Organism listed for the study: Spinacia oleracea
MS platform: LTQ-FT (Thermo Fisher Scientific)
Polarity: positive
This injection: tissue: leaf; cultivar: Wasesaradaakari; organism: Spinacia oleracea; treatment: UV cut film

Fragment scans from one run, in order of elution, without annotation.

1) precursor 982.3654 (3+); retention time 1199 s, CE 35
very strong [>70%]: m/z 951.512	957.428	965.180
strong [30-70%]: m/z 896.885	902.219	903.003	928.238	940.111	942.568	945.674	958.920	961.411	962.163	964.212	1280.920	1289.310	1290.007	1391.787

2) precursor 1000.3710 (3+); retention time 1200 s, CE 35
very strong [>70%]: m/z 975.386
strong [30-70%]: m/z 960.525	963.974	969.706	979.577
medium [10-30%]: m/z 914.948	920.698	930.756	940.211	946.192	951.856	966.073	970.331	983.341	1308.476	1316.308	1317.008	1418.755

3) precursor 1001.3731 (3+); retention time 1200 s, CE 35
very strong [>70%]: m/z 969.831	976.075	983.241
strong [30-70%]: m/z 920.728	946.323	964.231	975.466	979.809	1316.658
medium [10-30%]: m/z 921.432	951.579	960.820	966.500	970.725	977.454	985.357	1410.767	1418.672

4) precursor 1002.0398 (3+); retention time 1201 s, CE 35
very strong [>70%]: m/z 976.530
strong [30-70%]: m/z 921.672	961.365	967.053	970.373	970.984	980.287	1317.760
medium [10-30%]: m/z 947.082	952.448	955.372	964.747	977.830	980.966	983.643	984.315	1308.718	1419.919

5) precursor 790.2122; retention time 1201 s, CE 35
very strong [>70%]: m/z 333.101	768.763
strong [30-70%]: m/z 334.151	375.061	569.373	741.590	776.366
medium [10-30%]: m/z 496.213	577.498	592.081	628.202	665.767	683.434	724.361	747.897	762.870	772.309	774.786

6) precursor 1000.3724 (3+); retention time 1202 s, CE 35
very strong [>70%]: m/z 979.893
strong [30-70%]: m/z 946.473	951.410	958.034	960.422	964.092	969.311	970.056	975.394	976.149	983.013	1299.248	1308.050	1316.359	1317.229	1419.166
medium [10-30%]: m/z 947.870	961.172

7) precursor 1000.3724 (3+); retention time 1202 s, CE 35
very strong [>70%]: m/z 920.857	969.612	975.472	982.919	1418.555
strong [30-70%]: m/z 945.886	963.746	966.486	979.323	1316.665
medium [10-30%]: m/z 946.790	951.401	960.778	962.695	973.843	977.003	980.014	1443.337

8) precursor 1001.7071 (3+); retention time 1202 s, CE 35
very strong [>70%]: m/z 970.025	975.794	983.567
strong [30-70%]: m/z 921.070	960.747	976.587	979.878	1316.871	1317.553
medium [10-30%]: m/z 915.452	946.469	951.731	955.071	961.551	964.526	966.690	980.654	1419.810

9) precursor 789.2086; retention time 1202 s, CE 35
very strong [>70%]: m/z 333.127
medium [10-30%]: m/z 318.073
weak [<10%]: m/z 317.016	375.004	465.042	495.042	626.940	656.811	707.398	710.946	725.802	734.169	736.588	742.586	758.100	763.622	769.707	773.120

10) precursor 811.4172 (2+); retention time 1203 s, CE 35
very strong [>70%]: m/z 736.612
strong [30-70%]: m/z 679.752	680.525
medium [10-30%]: m/z 666.042	722.379	723.054	737.536	788.089	1164.452	1165.509
weak [<10%]: m/z 666.890	727.575	793.471	994.344	1065.381	1066.389	1221.559	1222.570

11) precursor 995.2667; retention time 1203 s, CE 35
very strong [>70%]: m/z 333.202	339.066
strong [30-70%]: m/z 854.367
medium [10-30%]: m/z 317.048	318.153	495.293	500.942	513.197	836.697	886.362	918.014	935.818
weak [<10%]: m/z 467.126	657.603	785.439	832.390	890.246	970.664

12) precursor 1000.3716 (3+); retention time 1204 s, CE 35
very strong [>70%]: m/z 969.915	975.520
strong [30-70%]: m/z 920.730	946.062	964.002	966.005	974.815	979.422	982.702	1308.190	1316.512	1419.091
medium [10-30%]: m/z 939.893	958.080	966.821	980.045	983.526	1418.223

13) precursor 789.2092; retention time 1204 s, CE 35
very strong [>70%]: m/z 333.019
medium [10-30%]: m/z 318.124
weak [<10%]: m/z 316.778	375.127	399.353	464.830	465.450	476.964	494.912	656.735	659.177	676.140	707.821	715.258	743.777	757.378	768.534	770.984

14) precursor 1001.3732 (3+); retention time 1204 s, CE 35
very strong [>70%]: m/z 975.607
strong [30-70%]: m/z 964.308	969.941	976.329	980.132	983.053	1316.786
medium [10-30%]: m/z 909.446	921.285	940.915	946.772	951.829	961.193	966.411	979.393	985.955	1317.531	1419.148

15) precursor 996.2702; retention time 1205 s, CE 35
very strong [>70%]: m/z 333.110	501.122	704.230
strong [30-70%]: m/z 317.040	732.489	810.240	900.891	972.530	974.385
medium [10-30%]: m/z 339.064	431.341	495.009	614.453	648.518	833.056	833.961	881.446	978.390

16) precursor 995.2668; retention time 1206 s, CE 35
very strong [>70%]: m/z 333.148	501.124
strong [30-70%]: m/z 339.264	801.310	832.915
medium [10-30%]: m/z 316.984	318.129	338.659	610.642	766.604	776.453	808.609	831.982	863.433	881.356	883.812	893.854	967.756

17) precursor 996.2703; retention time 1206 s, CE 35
very strong [>70%]: m/z 845.932
strong [30-70%]: m/z 496.192	671.210	914.254
medium [10-30%]: m/z 332.922	494.971	538.145	596.281	659.181	726.258	802.264	834.045	863.000	864.254	865.252
weak [<10%]: m/z 449.124	506.160	582.218

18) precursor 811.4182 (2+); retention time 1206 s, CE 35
very strong [>70%]: m/z 736.620
strong [30-70%]: m/z 680.073
medium [10-30%]: m/z 666.049	680.902	722.482	723.109	737.464	788.549	1065.442	1164.389	1165.456	1222.484
weak [<10%]: m/z 727.681	787.780	793.164	994.423	1066.483	1221.532

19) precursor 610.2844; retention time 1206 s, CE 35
very strong [>70%]: m/z 397.207	448.222
medium [10-30%]: m/z 195.103	365.215	368.204	398.255	436.095	449.213	577.193
weak [<10%]: m/z 174.040	224.216	236.231	348.198	366.244	369.279	437.258	578.260	592.349

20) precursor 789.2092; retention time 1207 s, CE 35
very strong [>70%]: m/z 333.052
medium [10-30%]: m/z 318.123	375.292
weak [<10%]: m/z 244.277	315.158	464.991	477.231	483.224	495.080	626.722	627.376	656.969	741.663	744.396	746.201	753.914	758.147	771.046

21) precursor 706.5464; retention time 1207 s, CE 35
very strong [>70%]: m/z 606.880	683.754
strong [30-70%]: m/z 511.978	593.873	607.526	612.194	655.815	658.120	663.020	675.181	686.713	689.123

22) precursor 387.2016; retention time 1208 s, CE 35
very strong [>70%]: m/z 207.080
strong [30-70%]: m/z 369.018
medium [10-30%]: m/z 165.181	189.207
weak [<10%]: m/z 119.117	145.117	165.867	177.177	197.766	279.807	297.256	306.172	329.983	340.300	350.435	363.326	372.036	379.085

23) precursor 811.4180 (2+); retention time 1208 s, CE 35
very strong [>70%]: m/z 736.542
strong [30-70%]: m/z 680.086
medium [10-30%]: m/z 666.472	680.972	723.001	737.398	788.079	1164.444	1165.457	1221.556
weak [<10%]: m/z 665.837	722.331	727.637	788.873	793.173	1065.385	1066.457	1222.568

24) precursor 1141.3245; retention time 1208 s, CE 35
very strong [>70%]: m/z 1082.481
strong [30-70%]: m/z 1083.590	1122.545
medium [10-30%]: m/z 1123.628
weak [<10%]: m/z 881.331	915.721	1011.514	1012.613	1054.512	1055.549	1094.749	1112.590	1113.529

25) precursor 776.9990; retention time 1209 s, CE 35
very strong [>70%]: m/z 606.781	607.541	748.239	755.965	759.488
strong [30-70%]: m/z 714.269	715.207	721.007	741.124	743.723	746.044	760.466	762.010

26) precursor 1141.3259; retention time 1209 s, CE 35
very strong [>70%]: m/z 1082.602
strong [30-70%]: m/z 1083.516	1122.551
medium [10-30%]: m/z 1081.897	1123.642
weak [<10%]: m/z 854.445	880.368	915.367	951.496	983.442	1011.446	1012.595	1051.268	1054.715	1055.681	1111.979	1112.597	1113.512

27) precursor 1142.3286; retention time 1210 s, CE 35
very strong [>70%]: m/z 1083.532
strong [30-70%]: m/z 1123.522
medium [10-30%]: m/z 1082.836	1084.578	1124.510
weak [<10%]: m/z 881.318	882.500	916.345	929.571	1004.652	1010.547	1011.649	1012.773	1055.579	1056.723	1079.776	1113.548

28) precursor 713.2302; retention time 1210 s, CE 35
very strong [>70%]: m/z 573.381	582.230	607.553
strong [30-70%]: m/z 447.120	464.955	524.425	539.362	621.458	677.304	690.293	694.245
medium [10-30%]: m/z 398.864	451.438	485.279	496.552	557.357	570.890	694.874

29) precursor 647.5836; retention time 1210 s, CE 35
very strong [>70%]: m/z 607.151
strong [30-70%]: m/z 593.713	630.577
medium [10-30%]: m/z 628.624	632.348

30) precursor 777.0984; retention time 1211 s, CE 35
very strong [>70%]: m/z 606.963
strong [30-70%]: m/z 681.996	732.737	759.771
medium [10-30%]: m/z 683.260	721.177	743.483	746.628	747.930	752.194	753.821	758.281

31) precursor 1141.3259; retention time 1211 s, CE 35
very strong [>70%]: m/z 1082.440
strong [30-70%]: m/z 1083.510	1122.582
medium [10-30%]: m/z 1123.563
weak [<10%]: m/z 915.472	1011.504	1012.304	1054.385	1055.652	1089.302	1111.948	1112.858	1113.651

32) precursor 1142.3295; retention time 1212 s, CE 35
very strong [>70%]: m/z 1083.536
strong [30-70%]: m/z 1123.531
medium [10-30%]: m/z 1084.627
weak [<10%]: m/z 880.415	915.746	1012.489	1055.371	1056.570	1079.417	1082.519	1113.626	1124.584

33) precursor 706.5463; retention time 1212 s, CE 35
very strong [>70%]: m/z 606.963	682.429
strong [30-70%]: m/z 650.041	651.007	654.392	658.255	660.898	683.441	688.901

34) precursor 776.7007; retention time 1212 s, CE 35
very strong [>70%]: m/z 606.757	759.680
strong [30-70%]: m/z 601.185	612.097	682.111	713.738	721.100	748.113	752.279	753.420
medium [10-30%]: m/z 607.522	686.498	714.689	718.861

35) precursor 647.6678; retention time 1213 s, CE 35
very strong [>70%]: m/z 606.820
strong [30-70%]: m/z 396.262	612.044	619.978	632.930

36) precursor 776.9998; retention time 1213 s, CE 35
very strong [>70%]: m/z 606.927	745.868
strong [30-70%]: m/z 607.981	682.445	713.987	718.578	724.989	737.067	739.190	740.283	743.620	752.011	760.061	762.847
medium [10-30%]: m/z 749.754

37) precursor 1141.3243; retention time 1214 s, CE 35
very strong [>70%]: m/z 1082.421
strong [30-70%]: m/z 1083.582	1122.516
medium [10-30%]: m/z 1123.541
weak [<10%]: m/z 880.315	915.508	1010.551	1011.586	1012.593	1050.549	1054.430	1055.700	1112.599

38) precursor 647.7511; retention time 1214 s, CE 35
very strong [>70%]: m/z 606.976	631.626
strong [30-70%]: m/z 512.050	593.608	612.157	628.862	630.517
medium [10-30%]: m/z 595.040

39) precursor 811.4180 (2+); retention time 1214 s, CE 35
very strong [>70%]: m/z 680.487	737.015
strong [30-70%]: m/z 666.020	679.721	722.727	736.273
medium [10-30%]: m/z 788.137	793.091	1164.427	1165.518	1221.473	1222.469
weak [<10%]: m/z 666.914	727.888	789.002	1065.454	1066.477	1166.530

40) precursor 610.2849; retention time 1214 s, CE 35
very strong [>70%]: m/z 397.229	448.225
medium [10-30%]: m/z 195.165	365.223	368.159	398.203	436.160	449.255	577.247
weak [<10%]: m/z 174.185	224.212	236.157	366.248	369.264	434.129	578.378	591.306	592.289

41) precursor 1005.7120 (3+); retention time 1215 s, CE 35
very strong [>70%]: m/z 980.644	985.252	988.216
strong [30-70%]: m/z 926.413	950.944	965.632	969.252	975.093	979.220	981.498	982.586	988.937
medium [10-30%]: m/z 914.741	920.570	959.991	971.758	1302.622	1388.526

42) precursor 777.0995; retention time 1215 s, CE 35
very strong [>70%]: m/z 606.964
strong [30-70%]: m/z 665.815	683.799	713.702	714.681	729.283	739.688	747.997	752.188	754.222	758.208	759.690	760.598	762.315
medium [10-30%]: m/z 600.705	730.184

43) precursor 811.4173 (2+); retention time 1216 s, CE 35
very strong [>70%]: m/z 736.565
strong [30-70%]: m/z 680.071
medium [10-30%]: m/z 665.814	666.510	681.012	722.603	737.454	788.519	1164.500	1165.507	1221.507
weak [<10%]: m/z 727.637	787.823	793.143	994.386	1065.392	1066.426	1222.534

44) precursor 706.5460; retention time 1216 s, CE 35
very strong [>70%]: m/z 606.912	683.784
strong [30-70%]: m/z 396.262	612.084	654.254	658.354	668.637	678.915	680.179	682.353	686.565

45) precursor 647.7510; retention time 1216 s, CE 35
very strong [>70%]: m/z 606.958
strong [30-70%]: m/z 631.203	632.105

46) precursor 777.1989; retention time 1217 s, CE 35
very strong [>70%]: m/z 606.788
strong [30-70%]: m/z 607.622	619.298	702.728	713.975	718.890	737.657	739.542	748.362	751.996	757.949	759.733
medium [10-30%]: m/z 743.454

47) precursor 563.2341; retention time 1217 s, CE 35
very strong [>70%]: m/z 533.963
strong [30-70%]: m/z 507.300	541.998
medium [10-30%]: m/z 237.209	386.190	387.475	430.935	434.344	466.340	474.810	495.460	497.184	503.607	531.096	545.226
weak [<10%]: m/z 221.244	488.079	519.291

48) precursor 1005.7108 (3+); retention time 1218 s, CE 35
very strong [>70%]: m/z 980.951	985.050
strong [30-70%]: m/z 926.253	969.323	975.045	988.486
medium [10-30%]: m/z 907.391	914.785	920.414	945.834	951.281	960.134	965.900	979.823	982.360	1203.020	1211.669	1294.053

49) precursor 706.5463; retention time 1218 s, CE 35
very strong [>70%]: m/z 606.979	650.212	658.277	682.286
strong [30-70%]: m/z 600.887	668.680	675.450	680.508	683.240	690.831

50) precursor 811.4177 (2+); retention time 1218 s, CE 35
very strong [>70%]: m/z 680.081	737.005
strong [30-70%]: m/z 736.237
medium [10-30%]: m/z 666.140	680.961	722.641	788.063	1065.445	1164.472	1165.477	1221.531	1222.548
weak [<10%]: m/z 667.064	728.050	788.877	994.382	1066.440	1166.452

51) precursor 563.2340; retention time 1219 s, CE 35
very strong [>70%]: m/z 534.266	541.629
strong [30-70%]: m/z 475.919	514.119
medium [10-30%]: m/z 281.262	341.318	343.260	401.335	414.142	434.259	448.157	482.720	539.508	545.114	554.455
weak [<10%]: m/z 376.281	428.495	433.245

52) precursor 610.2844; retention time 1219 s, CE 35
very strong [>70%]: m/z 397.223	448.221
medium [10-30%]: m/z 195.124	365.208	368.230	398.310	436.100	449.199	577.252
weak [<10%]: m/z 174.187	192.154	224.204	236.145	366.281	369.260	434.307	578.270	592.305

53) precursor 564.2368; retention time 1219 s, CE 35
very strong [>70%]: m/z 475.767	496.973	534.392	535.181	538.363
strong [30-70%]: m/z 339.148	412.975	437.220	466.678	518.235	532.423	545.954	552.053
medium [10-30%]: m/z 191.088	452.326	498.012	528.222	541.484

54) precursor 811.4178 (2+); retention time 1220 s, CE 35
very strong [>70%]: m/z 680.481	736.284	737.004
strong [30-70%]: m/z 679.714	1164.445
medium [10-30%]: m/z 665.768	666.520	722.289	723.069	727.632	788.066	793.038	1065.393	1066.436	1165.452	1221.521	1222.413
weak [<10%]: m/z 994.367

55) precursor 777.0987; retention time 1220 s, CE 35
very strong [>70%]: m/z 606.768
strong [30-70%]: m/z 611.904	682.474	714.443	718.756	721.531	734.360	739.434	746.757	759.886
medium [10-30%]: m/z 601.004	737.334	752.479	757.283	761.375

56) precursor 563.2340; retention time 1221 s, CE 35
very strong [>70%]: m/z 403.662	441.179	498.854	545.407
strong [30-70%]: m/z 308.074	388.352	414.445	471.277	472.742	519.114	534.130
medium [10-30%]: m/z 219.272	234.142	387.085	401.178	487.325	528.227

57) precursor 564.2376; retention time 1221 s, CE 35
very strong [>70%]: m/z 534.658
strong [30-70%]: m/z 546.353
medium [10-30%]: m/z 314.265	386.263	402.460	430.398	463.252	467.091	476.317	477.257	504.163	505.061	510.123	514.332	515.622	537.102	554.950
weak [<10%]: m/z 416.224

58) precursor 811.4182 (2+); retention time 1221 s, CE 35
very strong [>70%]: m/z 680.017	736.363	737.090
medium [10-30%]: m/z 665.782	666.484	680.813	722.377	723.123	727.786	788.057	793.151	1065.422	1164.501	1165.458	1221.487	1222.500
weak [<10%]: m/z 788.801	793.966

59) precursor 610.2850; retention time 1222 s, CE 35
very strong [>70%]: m/z 397.198	448.214
medium [10-30%]: m/z 195.074	365.275	368.143	398.203	436.180	449.185	577.269
weak [<10%]: m/z 174.187	224.092	236.162	366.272	413.282	434.250	437.206	578.368	592.288

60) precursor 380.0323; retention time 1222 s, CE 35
very strong [>70%]: m/z 311.989
medium [10-30%]: m/z 311.089
weak [<10%]: m/z 310.184

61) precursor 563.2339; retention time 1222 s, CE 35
very strong [>70%]: m/z 533.840	534.552	544.591
strong [30-70%]: m/z 315.249	377.448	401.175	432.260	456.426	488.360	513.315
medium [10-30%]: m/z 251.170	350.015	363.202	396.183	441.909	486.432	546.620	554.012

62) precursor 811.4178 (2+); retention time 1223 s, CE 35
very strong [>70%]: m/z 736.991
strong [30-70%]: m/z 679.886	680.541	736.214
medium [10-30%]: m/z 666.113	722.611	788.070	1065.406	1164.448	1165.417	1221.494
weak [<10%]: m/z 666.895	727.972	792.802	793.577	994.452	1166.532	1222.517

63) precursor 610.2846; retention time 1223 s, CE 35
very strong [>70%]: m/z 397.199	448.188
medium [10-30%]: m/z 195.117	365.201	368.234	398.217	436.167	449.194	577.232	578.325
weak [<10%]: m/z 174.167	224.245	236.185	366.241	434.174	435.499	437.195	592.215

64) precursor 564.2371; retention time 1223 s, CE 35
very strong [>70%]: m/z 534.876
strong [30-70%]: m/z 507.652	548.290
medium [10-30%]: m/z 197.193	325.328	401.156	421.463	427.348	475.861	483.256	484.990	492.969	494.095	498.047	521.353	525.649	545.457	546.511

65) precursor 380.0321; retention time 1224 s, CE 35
very strong [>70%]: m/z 311.958
medium [10-30%]: m/z 311.082
weak [<10%]: m/z 310.070

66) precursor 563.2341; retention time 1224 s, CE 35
very strong [>70%]: m/z 533.545
strong [30-70%]: m/z 532.220	548.344
medium [10-30%]: m/z 325.352	457.193	498.398	514.827	535.041	545.230
weak [<10%]: m/z 250.142	317.305	368.193	376.331	387.353	388.274	430.246	450.170	522.248

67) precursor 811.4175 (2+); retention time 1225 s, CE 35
very strong [>70%]: m/z 736.574
strong [30-70%]: m/z 680.446
medium [10-30%]: m/z 665.751	666.500	679.730	722.420	723.075	737.461	788.026	1164.462	1165.482	1222.470
weak [<10%]: m/z 727.664	788.808	793.611	1065.394	1066.409	1221.478

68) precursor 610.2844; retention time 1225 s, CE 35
very strong [>70%]: m/z 397.224	448.185
medium [10-30%]: m/z 195.113	365.252	368.188	398.229	436.155	449.218	577.206
weak [<10%]: m/z 174.153	224.133	236.157	348.173	366.235	434.167	578.170	591.236	592.194

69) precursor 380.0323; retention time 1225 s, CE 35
very strong [>70%]: m/z 311.985
strong [30-70%]: m/z 311.195
medium [10-30%]: m/z 310.137

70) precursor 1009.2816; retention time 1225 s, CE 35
very strong [>70%]: m/z 347.046	845.487
strong [30-70%]: m/z 332.069	339.025	509.077	648.671	769.019	897.073	961.836	977.224	979.514
medium [10-30%]: m/z 657.016	747.843	847.006	906.175	924.011	974.352	993.448

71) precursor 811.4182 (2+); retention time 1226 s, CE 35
very strong [>70%]: m/z 736.591
strong [30-70%]: m/z 679.774	680.464
medium [10-30%]: m/z 666.090	722.622	737.457	788.062	793.585	1164.469	1165.469
weak [<10%]: m/z 666.951	723.535	728.105	1065.342	1066.427	1166.495	1221.466	1222.461

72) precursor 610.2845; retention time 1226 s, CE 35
very strong [>70%]: m/z 397.168	448.184
medium [10-30%]: m/z 195.167	365.209	368.152	398.233	436.140	449.182	577.217
weak [<10%]: m/z 174.149	224.219	236.236	366.197	434.253	437.117	578.303	591.261	592.229

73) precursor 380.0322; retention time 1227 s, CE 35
very strong [>70%]: m/z 312.050
strong [30-70%]: m/z 311.111
weak [<10%]: m/z 310.093

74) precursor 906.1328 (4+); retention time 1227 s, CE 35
very strong [>70%]: m/z 1121.423
strong [30-70%]: m/z 1082.528	1088.323	1115.882
medium [10-30%]: m/z 861.096	1076.717	1089.086	1100.761	1109.348	1110.212	1115.181	1126.356	1159.096	1170.462	1525.216
weak [<10%]: m/z 1061.544	1127.304	1132.520
